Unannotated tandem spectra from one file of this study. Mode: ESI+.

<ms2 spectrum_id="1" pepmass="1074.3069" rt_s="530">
<mz>355.070 225.043 285.009 299.062 149.045 356.071 371.101 357.068 429.088 281.051 268.976 266.998 286.010 283.027 359.028 430.089</mz>
<intensity>100.0 86.4 77.2 65.0 64.8 49.3 47.3 45.8 40.4 32.1 31.1 28.0 27.8 27.1 25.9 24.7</intensity>
</ms2>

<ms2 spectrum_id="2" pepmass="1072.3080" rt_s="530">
<mz>355.070 371.101 1072.312 429.089 445.120 299.062 285.010 359.028 281.051 149.045 503.107 1037.269 225.043</mz>
<intensity>100.0 75.7 50.4 47.5 42.5 37.5 36.6 31.9 18.8 16.5 16.2 15.1 14.9</intensity>
</ms2>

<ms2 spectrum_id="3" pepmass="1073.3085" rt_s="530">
<mz>355.070 1073.309 371.101 356.071 429.089 445.120 299.062 285.010 372.102 359.029 430.089 446.120 1038.268 225.043 281.051 149.045 360.029 300.062</mz>
<intensity>100.0 90.2 82.6 53.9 47.3 45.6 45.4 45.0 42.3 37.9 32.7 29.4 27.7 19.7 19.0 18.5 16.2 15.7</intensity>
</ms2>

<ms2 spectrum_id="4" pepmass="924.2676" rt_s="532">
<mz>924.268</mz>
<intensity>100.0</intensity>
</ms2>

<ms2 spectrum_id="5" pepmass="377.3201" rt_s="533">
<mz>377.316 69.070</mz>
<intensity>100.0 46.6</intensity>
</ms2>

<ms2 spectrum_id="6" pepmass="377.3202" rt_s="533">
<mz>377.316 69.070</mz>
<intensity>100.0 82.5</intensity>
</ms2>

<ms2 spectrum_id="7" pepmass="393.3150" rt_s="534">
<mz>393.315</mz>
<intensity>100.0</intensity>
</ms2>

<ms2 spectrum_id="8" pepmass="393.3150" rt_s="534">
<mz>173.096 393.315</mz>
<intensity>100.0 50.2</intensity>
</ms2>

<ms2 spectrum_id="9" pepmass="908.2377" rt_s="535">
<mz>355.070 225.043 299.062 285.010 371.101 429.089 283.031 268.978 281.051 359.028 114.073 149.045 266.999 445.120 223.064 297.082 167.055 227.022</mz>
<intensity>100.0 78.5 58.9 54.8 46.4 39.2 29.2 24.8 23.8 22.9 20.6 20.1 18.9 15.3 15.2 10.6 10.2 7.1</intensity>
</ms2>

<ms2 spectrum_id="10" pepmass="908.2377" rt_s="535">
<mz>355.070 225.043 299.062 285.010 371.101 429.088 283.030 281.051 149.045 359.029 268.979 223.064 114.073 266.999 445.120 297.082 167.056</mz>
<intensity>100.0 71.2 59.8 57.7 49.2 41.3 24.9 24.9 23.4 23.2 22.0 19.1 18.5 17.2 15.4 13.4 10.7</intensity>
</ms2>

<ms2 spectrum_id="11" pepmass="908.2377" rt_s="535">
<mz>355.070 225.043 299.062 285.010 371.101 429.088 283.030 359.028 281.051 149.045 268.978 266.999 223.064 445.120 114.073 297.082</mz>
<intensity>100.0 76.2 59.9 53.0 51.6 47.4 28.1 26.8 25.9 23.7 23.4 21.2 18.8 16.9 16.2 13.9</intensity>
</ms2>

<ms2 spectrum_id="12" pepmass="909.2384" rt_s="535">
<mz>908.238 909.238</mz>
<intensity>100.0 85.6</intensity>
</ms2>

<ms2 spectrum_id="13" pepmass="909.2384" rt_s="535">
<mz>225.043 577.519 355.070</mz>
<intensity>100.0 80.9 78.6</intensity>
</ms2>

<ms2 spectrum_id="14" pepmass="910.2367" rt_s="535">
<mz>225.043 355.070 299.061</mz>
<intensity>100.0 85.8 63.1</intensity>
</ms2>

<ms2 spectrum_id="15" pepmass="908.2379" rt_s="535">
<mz>355.070 225.043 299.062 371.101 285.010 429.089 283.030 359.028 281.051 268.979 149.045 114.073 223.064 266.999 445.120 297.083 167.055 356.071</mz>
<intensity>100.0 65.4 57.2 52.6 52.4 41.7 27.8 24.7 23.9 22.4 22.2 19.9 18.8 18.6 12.7 11.9 11.1 7.7</intensity>
</ms2>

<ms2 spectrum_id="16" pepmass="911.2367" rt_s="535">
<mz>225.042</mz>
<intensity>100.0</intensity>
</ms2>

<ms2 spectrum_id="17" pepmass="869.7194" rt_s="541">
<mz>869.720 96.637</mz>
<intensity>100.0 5.1</intensity>
</ms2>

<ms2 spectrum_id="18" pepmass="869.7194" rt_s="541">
<mz>869.720 96.637</mz>
<intensity>100.0 5.1</intensity>
</ms2>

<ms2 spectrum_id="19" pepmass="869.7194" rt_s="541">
<mz>869.720 96.637</mz>
<intensity>100.0 5.0</intensity>
</ms2>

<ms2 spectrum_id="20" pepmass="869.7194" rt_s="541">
<mz>869.721 96.637</mz>
<intensity>100.0 5.0</intensity>
</ms2>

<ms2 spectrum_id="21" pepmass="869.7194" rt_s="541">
<mz>869.720 96.637</mz>
<intensity>100.0 4.9</intensity>
</ms2>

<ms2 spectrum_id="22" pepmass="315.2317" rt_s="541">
<mz>315.232</mz>
<intensity>100.0</intensity>
</ms2>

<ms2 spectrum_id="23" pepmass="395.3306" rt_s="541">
<mz>395.331</mz>
<intensity>100.0</intensity>
</ms2>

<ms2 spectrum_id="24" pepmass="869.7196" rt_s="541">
<mz>869.720 96.637</mz>
<intensity>100.0 5.1</intensity>
</ms2>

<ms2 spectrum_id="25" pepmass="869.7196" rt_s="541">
<mz>869.720 96.637</mz>
<intensity>100.0 5.1</intensity>
</ms2>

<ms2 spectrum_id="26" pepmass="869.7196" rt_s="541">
<mz>869.720 96.637</mz>
<intensity>100.0 5.1</intensity>
</ms2>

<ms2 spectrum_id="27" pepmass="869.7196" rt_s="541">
<mz>869.720 96.637</mz>
<intensity>100.0 5.1</intensity>
</ms2>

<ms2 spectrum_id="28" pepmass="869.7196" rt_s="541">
<mz>869.720 96.637</mz>
<intensity>100.0 5.0</intensity>
</ms2>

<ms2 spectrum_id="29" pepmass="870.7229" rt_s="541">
<mz>202.078 144.982 870.723 203.081 481.292 827.708 146.980 799.678 825.693 81.045 521.381 828.712 689.496 826.697 377.320 395.331 760.584 800.681</mz>
<intensity>100.0 22.8 21.7 13.9 11.5 11.1 10.0 8.7 8.4 8.0 7.6 6.2 5.4 5.0 5.0 5.0 4.5 4.4</intensity>
</ms2>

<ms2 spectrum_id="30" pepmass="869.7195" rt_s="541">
<mz>869.720</mz>
<intensity>100.0</intensity>
</ms2>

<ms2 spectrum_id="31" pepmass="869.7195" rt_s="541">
<mz>869.720 96.637</mz>
<intensity>100.0 5.0</intensity>
</ms2>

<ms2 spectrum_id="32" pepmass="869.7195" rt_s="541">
<mz>869.720 96.637</mz>
<intensity>100.0 4.9</intensity>
</ms2>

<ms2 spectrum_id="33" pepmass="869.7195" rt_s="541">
<mz>869.720</mz>
<intensity>100.0</intensity>
</ms2>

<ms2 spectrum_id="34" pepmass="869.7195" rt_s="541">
<mz>869.720</mz>
<intensity>100.0</intensity>
</ms2>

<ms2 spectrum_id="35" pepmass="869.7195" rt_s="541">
<mz>869.720</mz>
<intensity>100.0</intensity>
</ms2>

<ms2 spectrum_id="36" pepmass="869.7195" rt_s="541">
<mz>869.719</mz>
<intensity>100.0</intensity>
</ms2>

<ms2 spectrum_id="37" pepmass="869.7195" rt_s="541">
<mz>869.720</mz>
<intensity>100.0</intensity>
</ms2>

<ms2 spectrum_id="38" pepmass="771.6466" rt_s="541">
<mz>771.647</mz>
<intensity>100.0</intensity>
</ms2>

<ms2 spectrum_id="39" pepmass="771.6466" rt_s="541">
<mz>771.647 95.085 515.406 81.070 517.423</mz>
<intensity>100.0 1.0 0.8 0.7 0.6</intensity>
</ms2>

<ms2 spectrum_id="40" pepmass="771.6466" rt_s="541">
<mz>771.647 85.739</mz>
<intensity>100.0 4.9</intensity>
</ms2>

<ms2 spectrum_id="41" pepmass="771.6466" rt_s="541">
<mz>771.647 85.739</mz>
<intensity>100.0 4.9</intensity>
</ms2>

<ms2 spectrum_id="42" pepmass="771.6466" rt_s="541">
<mz>771.647 85.739</mz>
<intensity>100.0 5.0</intensity>
</ms2>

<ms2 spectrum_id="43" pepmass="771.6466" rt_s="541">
<mz>771.647</mz>
<intensity>100.0</intensity>
</ms2>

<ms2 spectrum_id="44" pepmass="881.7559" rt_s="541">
<mz>881.756</mz>
<intensity>100.0</intensity>
</ms2>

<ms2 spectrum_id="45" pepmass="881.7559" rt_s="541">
<mz>881.757 97.974 599.501 95.086</mz>
<intensity>100.0 5.1 1.0 0.9</intensity>
</ms2>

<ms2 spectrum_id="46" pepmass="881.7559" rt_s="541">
<mz>881.756 97.974</mz>
<intensity>100.0 5.0</intensity>
</ms2>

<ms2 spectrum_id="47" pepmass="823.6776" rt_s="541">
<mz>823.677</mz>
<intensity>100.0</intensity>
</ms2>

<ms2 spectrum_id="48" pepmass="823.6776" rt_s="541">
<mz>823.675 550.491 91.520</mz>
<intensity>100.0 6.0 5.1</intensity>
</ms2>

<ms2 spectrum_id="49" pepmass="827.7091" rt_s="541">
<mz>827.710 91.969 571.470</mz>
<intensity>100.0 5.0 2.1</intensity>
</ms2>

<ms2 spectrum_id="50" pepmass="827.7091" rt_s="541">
<mz>827.709 91.969</mz>
<intensity>100.0 5.0</intensity>
</ms2>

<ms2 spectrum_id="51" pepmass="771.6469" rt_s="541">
<mz>771.646 85.739</mz>
<intensity>100.0 4.6</intensity>
</ms2>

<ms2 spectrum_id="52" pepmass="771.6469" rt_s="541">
<mz>771.648</mz>
<intensity>100.0</intensity>
</ms2>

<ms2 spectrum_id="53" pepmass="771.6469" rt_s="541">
<mz>771.647</mz>
<intensity>100.0</intensity>
</ms2>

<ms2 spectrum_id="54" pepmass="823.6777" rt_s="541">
<mz>823.679 823.507</mz>
<intensity>100.0 16.9</intensity>
</ms2>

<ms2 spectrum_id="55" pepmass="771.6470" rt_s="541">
<mz>771.645</mz>
<intensity>100.0</intensity>
</ms2>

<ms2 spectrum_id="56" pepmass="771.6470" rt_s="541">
<mz>771.646</mz>
<intensity>100.0</intensity>
</ms2>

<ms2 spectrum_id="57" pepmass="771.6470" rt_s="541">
<mz>771.648</mz>
<intensity>100.0</intensity>
</ms2>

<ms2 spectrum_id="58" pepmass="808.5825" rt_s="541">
<mz>808.583</mz>
<intensity>100.0</intensity>
</ms2>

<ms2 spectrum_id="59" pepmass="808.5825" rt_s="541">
<mz>808.582 749.509 146.982</mz>
<intensity>100.0 18.3 12.9</intensity>
</ms2>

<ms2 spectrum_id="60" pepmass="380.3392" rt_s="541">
<mz>69.070</mz>
<intensity>100.0</intensity>
</ms2>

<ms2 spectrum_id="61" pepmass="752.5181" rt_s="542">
<mz>752.520</mz>
<intensity>100.0</intensity>
</ms2>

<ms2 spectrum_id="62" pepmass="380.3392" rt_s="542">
<mz>202.078 144.982 203.081 81.045 377.320 146.980 378.323 380.339 107.967 145.985 82.052 315.232</mz>
<intensity>100.0 25.7 14.1 12.5 12.0 11.5 3.8 3.7 2.9 1.1 1.1 1.1</intensity>
</ms2>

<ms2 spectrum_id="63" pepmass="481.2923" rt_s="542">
<mz>481.292 355.224 53.477</mz>
<intensity>100.0 26.5 5.0</intensity>
</ms2>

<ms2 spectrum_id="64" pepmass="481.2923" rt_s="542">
<mz>481.292 355.225</mz>
<intensity>100.0 25.4</intensity>
</ms2>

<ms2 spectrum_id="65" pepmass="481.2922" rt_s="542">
<mz>481.292 355.225 53.477</mz>
<intensity>100.0 26.4 4.8</intensity>
</ms2>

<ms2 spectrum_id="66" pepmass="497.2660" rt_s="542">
<mz>497.268</mz>
<intensity>100.0</intensity>
</ms2>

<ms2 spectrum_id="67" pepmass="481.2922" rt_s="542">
<mz>481.292 377.320 379.336 395.331 378.323 380.339 396.334</mz>
<intensity>100.0 25.4 24.5 20.9 8.0 7.8 7.0</intensity>
</ms2>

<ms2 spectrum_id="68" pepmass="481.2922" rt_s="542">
<mz>481.292 355.224 53.477</mz>
<intensity>100.0 37.8 4.8</intensity>
</ms2>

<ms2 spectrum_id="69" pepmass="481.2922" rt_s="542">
<mz>481.292 355.224</mz>
<intensity>100.0 38.0</intensity>
</ms2>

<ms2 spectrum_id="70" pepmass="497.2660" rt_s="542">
<mz>481.292 482.296 377.320 395.331 497.266 378.323 396.334 483.300</mz>
<intensity>100.0 30.5 25.4 20.9 16.0 8.0 7.0 4.8</intensity>
</ms2>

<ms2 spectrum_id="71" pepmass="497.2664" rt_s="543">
<mz>497.268</mz>
<intensity>100.0</intensity>
</ms2>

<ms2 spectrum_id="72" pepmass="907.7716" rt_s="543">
<mz>907.772</mz>
<intensity>100.0</intensity>
</ms2>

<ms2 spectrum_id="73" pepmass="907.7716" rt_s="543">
<mz>907.771 429.088 355.070 430.089 356.071 299.062 149.045 221.085 359.029 239.095 225.043 431.087 285.010 357.069 360.029 281.051 300.062</mz>
<intensity>100.0 33.0 32.9 26.2 20.7 16.3 14.2 13.1 13.0 12.7 11.3 10.8 9.0 7.9 7.5 7.3 6.0</intensity>
</ms2>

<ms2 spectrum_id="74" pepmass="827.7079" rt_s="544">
<mz>827.708</mz>
<intensity>100.0</intensity>
</ms2>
